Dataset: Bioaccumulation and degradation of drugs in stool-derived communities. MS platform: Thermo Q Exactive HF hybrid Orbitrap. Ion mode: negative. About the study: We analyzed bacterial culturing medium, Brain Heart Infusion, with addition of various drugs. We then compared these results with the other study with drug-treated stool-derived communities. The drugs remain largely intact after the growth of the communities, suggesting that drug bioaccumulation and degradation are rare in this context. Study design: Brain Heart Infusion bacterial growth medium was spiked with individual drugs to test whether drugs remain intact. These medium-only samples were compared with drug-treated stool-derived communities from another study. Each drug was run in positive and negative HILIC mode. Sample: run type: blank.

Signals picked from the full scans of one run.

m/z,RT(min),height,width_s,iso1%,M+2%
327.068,0.83,1.2e5,6,-,-
123.008,0.83,1.1e5,56,-,-
92.006,0.83,1.1e5,100,-,-
221.082,0.83,1.1e5,11,-,-
315.028,0.83,1.0e5,21,-,-
283.021,0.83,1.0e5,3,-,-
236.999,0.83,9.9e4,7,-,-
363.029,0.83,9.5e4,6,-,-
217.013,0.83,9.3e4,7,-,-
308.998,0.83,8.5e4,8,-,-
243.038,0.83,7.8e4,8,-,-
142.995,0.83,6.9e4,10,-,-
369.036,0.83,6.4e4,19,-,-
121.010,0.83,5.9e4,6,-,-
320.981,0.83,1.2e5,9,-,-
173.003,0.83,1.1e5,29,-,-
307.003,0.83,9.4e4,11,-,-
321.117,0.83,9.0e4,6,-,-
141.016,0.83,8.3e4,6,-,-
313.012,0.83,6.3e4,10,-,-
155.012,0.83,6.0e4,50,-,-
217.052,0.84,1.4e5,7,-,-
189.057,0.84,1.4e5,7,-,-
271.096,0.84,1.3e5,5,-,-
351.124,0.84,1.3e5,6,-,-
133.011,0.84,9.2e4,2,-,-
209.078,0.84,7.0e4,2,-,-
291.102,0.84,5.4e4,3,-,-
199.002,0.84,5.0e4,3,-,-
126.030,0.84,4.2e4,11,-,-
241.041,0.85,2.2e5,10,-,-
397.000,0.85,1.5e5,10,-,-
227.973,0.85,1.3e5,8,-,-
202.998,0.85,1.1e5,11,-,-
132.014,0.85,6.7e4,2,-,-
146.934,0.85,5.2e4,3,-,-
171.047,0.86,1.6e5,8,-,-
289.107,0.86,7.5e4,3,-,-
212.985,0.86,3.9e4,7,-,-
244.975,0.86,1.6e5,12,-,-
61.009,0.86,9.4e4,8,-,-
153.015,0.86,8.8e4,8,-,-
311.015,0.86,5.3e4,54,-,-
130.087,0.86,4.2e4,14,-,-
151.001,0.86,3.9e4,6,-,-
179.014,0.87,1.5e5,5,-,-
151.019,0.87,7.7e4,5,-,-
263.853,0.87,6.2e4,9,-,-
150.026,0.87,4.8e4,3,-,-
405.932,0.87,4.5e4,2,-,-
133.991,0.87,2.9e4,4,-,-
151.022,0.88,1.3e5,5,-,-
178.018,0.88,1.1e5,6,-,-
182.988,0.88,8.8e4,46,-,-
90.987,0.88,7.8e4,6,-,-
164.983,0.88,4.5e4,5,-,-
159.102,0.88,4.4e4,3,-,-
216.056,0.88,4.1e4,4,-,-
103.024,0.88,3.6e4,4,-,-
218.988,0.88,3.4e4,4,-,-
109.009,0.88,3.0e4,5,-,-
104.020,0.88,2.1e5,6,-,-
107.012,0.88,1.1e5,7,-,-
132.015,0.88,9.9e4,4,-,-
238.912,0.88,9.9e4,7,-,-
88.008,0.88,8.2e4,8,-,-
152.018,0.88,7.4e4,5,-,-
106.016,0.88,6.3e4,5,-,-
297.037,0.88,5.7e4,20,-,-
262.950,0.88,4.7e4,2,-,-
273.098,0.88,4.3e4,3,-,-
83.024,0.88,4.2e4,10,-,-
68.984,0.88,4.1e4,6,-,-
176.960,0.88,4.1e4,9,-,-
267.026,0.88,4.0e4,9,-,-
83.049,0.88,4.0e4,8,-,-
368.999,0.88,3.7e4,7,-,-
192.993,0.88,3.0e4,4,-,-
138.987,0.89,2.0e5,10,-,-
204.017,0.89,1.9e5,5,-,-
159.939,0.89,8.9e4,10,-,-
312.965,0.89,6.3e4,4,-,-
203.021,0.89,5.8e4,5,-,-
161.935,0.89,4.9e4,7,-,-
143.932,0.89,3.7e4,4,-,-
133.011,0.90,1.7e5,5,-,-
219.009,0.90,9.0e4,14,-,-
174.964,0.90,7.4e4,14,-,-
265.850,0.90,5.5e4,15,-,-
106.040,0.90,4.4e4,4,-,-
307.020,0.90,4.4e4,11,-,-
151.039,0.90,4.2e4,57,-,-
285.037,0.90,3.6e4,4,-,-
277.011,0.90,3.0e4,4,-,-
134.013,0.90,1.1e5,4,-,-
225.015,0.90,4.0e4,5,-,-
237.916,0.90,3.4e4,8,-,-
349.030,0.90,3.2e4,4,-,-
161.842,0.90,3.2e4,12,-,-
184.993,0.91,4.8e4,12,-,-
165.983,0.91,4.2e4,3,-,-
173.926,0.92,2.0e5,38,-,-
183.038,0.92,7.4e4,5,-,-
124.954,0.92,5.6e4,6,-,-
109.010,0.92,4.1e4,5,-,-
327.161,0.92,4.1e4,5,-,-
252.981,0.92,8.7e4,13,-,-
91.019,0.92,7.2e4,4,-,-
272.971,0.92,7.1e4,7,-,-
213.038,0.92,6.7e4,14,-,-
234.946,0.92,5.9e4,11,-,-
198.954,0.92,5.2e4,15,-,-
159.029,0.92,4.1e4,3,-,-
262.942,0.92,3.9e4,1,-,-
309.020,0.92,3.3e4,7,-,-
399.046,0.92,2.7e4,5,-,-
112.990,0.93,9.2e4,3,-,-
129.936,0.93,8.0e4,24,-,-
91.019,0.93,7.5e4,16,-,-
183.035,0.93,5.8e4,7,-,-
261.018,0.93,4.0e4,3,-,-
387.010,0.93,3.7e4,3,-,-
320.999,0.93,3.3e4,2,-,-
80.974,0.93,3.0e4,2,-,-
397.013,0.93,3.0e4,3,-,-
137.990,0.93,6.4e4,8,-,-
228.883,0.93,5.5e4,10,-,-
145.014,0.93,4.8e4,3,-,-
259.119,0.93,3.8e4,2,-,-
246.955,0.93,3.4e4,5,-,-
334.997,0.93,3.3e4,3,-,-
288.965,0.93,3.0e4,2,-,-
435.028,0.94,4.0e4,18,-,-
319.021,0.94,4.0e4,6,-,-
399.027,0.94,3.9e4,50,-,-
336.993,0.94,2.6e4,5,-,-
85.003,0.95,3.8e4,6,-,-
174.926,0.95,3.1e4,3,-,-
142.050,0.95,3.1e4,8,-,-
349.030,0.95,3.1e4,4,-,-
163.839,0.95,2.9e4,6,-,-
325.031,0.95,2.9e4,4,-,-
163.897,0.95,5.2e4,31,-,-
361.012,0.95,4.4e4,22,-,-
581.527,0.95,3.4e4,8,-,-
419.017,0.95,3.3e4,5,-,-
146.971,0.95,3.1e4,14,-,-
188.941,0.95,2.9e4,4,-,-
255.007,0.95,2.9e4,2,-,-
349.049,0.95,2.7e4,4,-,-
167.836,0.95,2.4e4,3,-,-
122.032,0.96,3.4e4,4,-,-
451.039,0.96,3.3e4,9,-,-
231.051,0.96,3.1e4,2,-,-
192.933,0.96,2.6e4,3,-,-
242.990,0.96,2.5e4,2,-,-
152.035,0.96,4.0e4,8,-,-
92.025,0.96,3.5e4,3,-,-
73.029,0.97,1.4e5,11,-,-
330.807,0.97,3.6e4,3,-,-
183.007,0.97,3.3e4,6,-,-
243.006,0.97,3.9e4,10,-,-
82.040,0.97,3.2e4,2,-,-
200.950,0.98,7.4e4,17,-,-
144.038,0.98,3.4e4,5,-,-
433.012,0.98,3.0e4,7,-,-
137.024,0.99,1.6e5,21,-,-
215.877,0.99,4.6e4,4,-,-
166.050,0.99,3.7e4,11,-,-
331.002,0.99,3.2e4,6,-,-
125.024,0.99,3.0e4,2,-,-
229.009,0.99,5.7e4,22,-,-
401.042,0.99,3.8e4,10,-,-
139.986,0.99,3.4e4,4,-,-
411.046,0.99,3.3e4,12,-,-
196.947,0.99,2.9e4,5,-,-
375.845,1.00,3.7e4,4,-,-
379.040,1.00,3.3e4,2,-,-
330.958,1.00,3.0e4,3,-,-
100.952,1.00,2.9e4,4,-,-
146.905,1.00,2.6e4,6,-,-
90.987,1.00,7.5e4,11,-,-
273.098,1.00,3.8e4,6,-,-
261.018,1.00,3.5e4,4,-,-
61.978,1.00,2.9e4,3,-,-
71.013,1.01,3.4e4,4,-,-
277.011,1.01,3.2e4,3,-,-
357.000,1.01,4.1e4,21,-,-
437.024,1.01,3.9e4,21,-,-
203.092,1.01,3.3e4,7,-,-
330.807,1.01,3.3e4,4,-,-
381.036,1.01,3.3e4,7,-,-
121.040,1.01,3.1e4,6,-,-
103.919,1.01,2.7e4,5,-,-
315.009,1.02,4.4e4,8,-,-
80.974,1.02,4.1e4,26,-,-
130.957,1.02,3.9e4,5,-,-
371.034,1.02,3.7e4,2,-,-
385.012,1.02,3.2e4,4,-,-
223.900,1.02,3.0e4,4,-,-
133.050,1.02,5.2e4,6,-,-
185.045,1.02,5.1e4,14,-,-
256.822,1.02,4.3e4,25,-,-
208.912,1.02,4.2e4,4,-,-
250.995,1.02,3.3e4,3,-,-
375.028,1.02,3.0e4,3,-,-
298.943,1.02,3.0e4,2,-,-
324.993,1.02,2.9e4,3,-,-
99.044,1.03,1.6e5,9,-,-
99.008,1.03,1.1e5,14,-,-
223.908,1.03,4.2e4,27,-,-
166.833,1.03,4.2e4,36,-,-
330.919,1.03,3.4e4,3,-,-
115.020,1.03,3.4e4,2,-,-
118.924,1.03,2.6e4,4,-,-
132.923,1.03,8.1e4,40,-,-
288.966,1.03,3.6e4,3,-,-
235.908,1.03,3.4e4,22,-,-
397.013,1.03,3.2e4,4,-,-
178.920,1.03,3.2e4,3,-,-
373.032,1.03,3.1e4,2,-,-
147.029,1.03,3.0e4,4,-,-
164.996,1.03,2.7e4,2,-,-
150.001,1.03,2.7e4,2,-,-
355.003,1.03,2.6e4,3,-,-
216.944,1.04,1.5e5,5,-,-
296.999,1.04,4.5e4,8,-,-
168.030,1.04,4.0e4,9,-,-
211.023,1.04,3.8e4,2,-,-
183.848,1.04,3.1e4,5,-,-
92.025,1.04,3.0e4,6,-,-
267.026,1.04,2.7e4,4,-,-
206.915,1.04,1.2e5,5,-,-
157.011,1.04,5.1e4,22,-,-
252.994,1.04,4.5e4,11,-,-
269.022,1.04,3.9e4,14,-,-
284.932,1.04,3.3e4,3,-,-
253.827,1.04,3.3e4,3,-,-
347.017,1.04,3.2e4,2,-,-
247.082,1.04,3.0e4,8,-,-
202.945,1.04,2.7e4,2,-,-
411.029,1.04,2.7e4,2,-,-
336.993,1.05,3.8e4,2,-,-
225.016,1.05,3.8e4,4,-,-
153.868,1.05,3.5e4,16,-,-
164.016,1.05,3.4e4,3,-,-
61.979,1.05,2.9e4,2,-,-
177.913,1.05,2.7e4,2,-,-
192.933,1.05,2.7e4,2,-,-
329.024,1.05,2.4e4,2,-,-
163.839,1.05,2.4e4,4,-,-
185.006,1.06,5.7e4,11,-,-
271.002,1.06,5.3e4,50,-,-
134.894,1.06,4.6e4,36,-,-
253.075,1.06,4.1e4,7,-,-
174.977,1.06,4.0e4,3,-,-
162.998,1.06,3.5e4,6,-,-
126.030,1.06,3.4e4,6,-,-
178.993,1.06,3.2e4,4,-,-
201.018,1.06,3.2e4,5,-,-
333.839,1.06,3.1e4,3,-,-
185.003,1.06,2.9e4,4,-,-
377.024,1.06,2.7e4,4,-,-
242.990,1.06,2.7e4,2,-,-
112.989,1.07,8.0e4,8,-,-
65.014,1.07,5.8e4,57,-,-
171.946,1.07,4.6e4,9,-,-
261.018,1.07,4.0e4,6,-,-
96.008,1.07,3.7e4,6,-,-
102.931,1.07,3.3e4,12,-,-
609.558,1.07,3.3e4,16,-,-
289.029,1.07,3.2e4,2,-,-
129.975,1.07,3.0e4,5,-,-
122.975,1.07,2.4e4,5,-,-
169.050,1.07,8.5e4,9,-,-
227.056,1.07,4.5e4,11,-,-
159.029,1.07,3.9e4,2,-,-
433.032,1.07,3.1e4,3,-,-
431.016,1.07,3.4e4,7,-,-
188.949,1.08,5.2e4,9,-,-
183.007,1.08,3.6e4,5,-,-
334.997,1.08,3.0e4,3,-,-
178.920,1.08,2.4e4,4,-,-
169.833,1.08,4.4e4,30,-,-
178.051,1.08,3.1e4,8,-,-
148.021,1.08,2.9e4,3,-,-
163.040,1.08,2.8e4,8,-,-
229.072,1.08,2.8e4,2,-,-
242.907,1.08,2.7e4,2,-,-
180.027,1.08,2.5e4,3,-,-
121.040,1.09,3.7e4,8,-,-
283.001,1.09,3.6e4,5,-,-
248.999,1.09,3.2e4,6,-,-
298.943,1.09,2.9e4,2,-,-
321.904,1.09,2.5e4,2,-,-
215.056,1.09,5.8e4,15,-,-
275.906,1.09,3.4e4,7,-,-
164.035,1.09,3.2e4,3,-,-
142.050,1.09,3.1e4,8,-,-
217.072,1.09,2.9e4,3,-,-
85.029,1.09,2.8e4,4,-,-
393.019,1.09,2.8e4,2,-,-
142.992,1.09,2.4e4,4,-,-
95.024,1.10,4.0e4,17,-,-
77.004,1.10,3.9e4,16,-,-
375.027,1.10,3.5e4,3,-,-
162.017,1.10,3.5e4,16,-,-
295.021,1.10,3.4e4,8,-,-
431.053,1.10,2.9e4,5,-,-
381.037,1.10,2.8e4,2,-,-
119.907,1.10,2.6e4,3,-,-
293.025,1.10,3.3e4,2,-,-
140.035,1.10,3.2e4,5,-,-
246.955,1.10,3.1e4,4,-,-
327.859,1.10,3.1e4,3,-,-
369.000,1.10,2.7e4,5,-,-
293.006,1.10,3.5e4,5,-,-
449.043,1.10,2.7e4,2,-,-
112.989,1.11,7.8e4,6,-,-
253.827,1.11,3.5e4,4,-,-
277.012,1.11,3.5e4,5,-,-
112.992,1.11,3.4e4,3,-,-
247.020,1.11,3.2e4,6,-,-
142.981,1.11,2.9e4,2,-,-
155.034,1.11,2.6e4,3,-,-
297.869,1.11,2.3e4,3,-,-
287.013,1.12,5.6e4,50,-,-
278.188,1.12,4.1e4,4,-,-
147.029,1.12,3.3e4,4,-,-
98.906,1.12,3.2e4,13,-,-
191.928,1.12,3.2e4,3,-,-
196.022,1.12,3.1e4,3,-,-
164.996,1.12,3.1e4,2,-,-
385.013,1.12,3.0e4,3,-,-
465.019,1.12,2.7e4,2,-,-
166.996,1.12,2.7e4,3,-,-
349.030,1.12,4.1e4,9,-,-
153.030,1.12,3.5e4,6,-,-
359.033,1.12,3.3e4,3,-,-
110.024,1.12,2.3e4,2,-,-
461.044,1.13,4.2e4,4,-,-
127.051,1.13,4.0e4,16,-,-
120.990,1.13,3.7e4,5,-,-
117.918,1.13,3.5e4,5,-,-
401.006,1.13,3.4e4,9,-,-
189.076,1.13,3.3e4,4,-,-
163.021,1.13,3.0e4,2,-,-
479.034,1.13,2.9e4,2,-,-
130.087,1.13,2.7e4,3,-,-
341.026,1.13,2.3e4,1,-,-
215.051,1.13,3.4e4,8,-,-
122.975,1.13,2.8e4,2,-,-
391.023,1.13,2.6e4,3,-,-
182.006,1.13,2.2e4,1,-,-
238.995,1.14,4.1e4,7,-,-
433.032,1.14,2.9e4,5,-,-
120.056,1.14,2.6e4,4,-,-
112.991,1.14,5.1e4,6,-,-
281.005,1.14,4.5e4,46,-,-
231.007,1.14,4.1e4,7,-,-
121.010,1.14,3.6e4,12,-,-
243.007,1.14,3.6e4,7,-,-
192.992,1.14,3.4e4,3,-,-
243.087,1.14,3.3e4,5,-,-
109.029,1.14,3.0e4,3,-,-
144.041,1.14,2.9e4,7,-,-
331.002,1.14,2.9e4,3,-,-
451.022,1.14,2.7e4,3,-,-
117.015,1.14,2.2e4,3,-,-
61.978,1.15,3.2e4,18,-,-
289.028,1.15,3.1e4,2,-,-
185.118,1.15,3.0e4,2,-,-
325.031,1.15,3.2e4,3,-,-
409.031,1.15,3.1e4,6,-,-
168.991,1.15,3.1e4,3,-,-
377.007,1.15,3.0e4,4,-,-
451.039,1.15,3.0e4,2,-,-
164.035,1.15,2.9e4,2,-,-
377.044,1.15,2.6e4,3,-,-
146.905,1.15,2.6e4,7,-,-
164.016,1.15,4.4e4,14,-,-
122.032,1.15,3.6e4,23,-,-
102.019,1.15,3.0e4,5,-,-
83.024,1.16,3.9e4,9,-,-
255.007,1.16,3.6e4,5,-,-
104.953,1.16,3.2e4,5,-,-
229.072,1.16,3.0e4,3,-,-
139.000,1.16,2.8e4,7,-,-
171.030,1.16,9.7e4,10,-,-
127.003,1.16,8.0e4,11,-,-
367.021,1.16,4.4e4,28,-,-
137.990,1.16,3.1e4,4,-,-
183.848,1.16,3.0e4,2,-,-
199.002,1.16,2.8e4,3,-,-
192.933,1.16,2.5e4,2,-,-
340.203,1.16,2.3e4,2,-,-
399.047,1.16,2.3e4,2,-,-
263.014,1.17,4.9e4,50,-,-
467.034,1.17,3.5e4,7,-,-
389.006,1.17,3.2e4,7,-,-
